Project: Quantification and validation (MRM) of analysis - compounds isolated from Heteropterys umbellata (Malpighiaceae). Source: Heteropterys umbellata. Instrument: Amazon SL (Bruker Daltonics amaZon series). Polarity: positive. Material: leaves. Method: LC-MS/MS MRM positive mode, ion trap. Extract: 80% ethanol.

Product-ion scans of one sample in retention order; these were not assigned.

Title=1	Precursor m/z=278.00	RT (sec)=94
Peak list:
276.09  274, 278.00  999, 278.27  351

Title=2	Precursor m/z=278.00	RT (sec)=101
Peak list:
276.10  354, 277.95  999, 278.20  42

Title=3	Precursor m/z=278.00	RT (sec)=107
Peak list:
276.12  96, 277.95  999

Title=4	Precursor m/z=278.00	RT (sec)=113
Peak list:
277.07  110, 277.33  23, 277.99  999,
278.22  128

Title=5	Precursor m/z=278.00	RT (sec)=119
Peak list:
276.90  93, 277.15  213, 277.49  133,
277.97  999, 278.21  197

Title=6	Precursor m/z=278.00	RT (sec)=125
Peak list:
277.15  276, 277.49  191, 277.99  999

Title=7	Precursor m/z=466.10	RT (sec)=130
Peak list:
464.85  999, 465.07  221, 465.34  201

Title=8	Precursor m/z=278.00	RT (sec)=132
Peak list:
277.07  89, 278.02  999

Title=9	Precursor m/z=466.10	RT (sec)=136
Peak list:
464.81  999, 465.03  243, 465.34  95,
465.83  53

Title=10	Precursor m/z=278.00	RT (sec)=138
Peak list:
276.80  168, 277.00  161, 277.95  999

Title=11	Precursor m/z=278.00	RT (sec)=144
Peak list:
276.80  99, 277.03  170, 277.34  137,
277.97  999

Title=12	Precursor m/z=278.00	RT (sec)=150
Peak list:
277.06  157, 277.34  187, 277.97  999
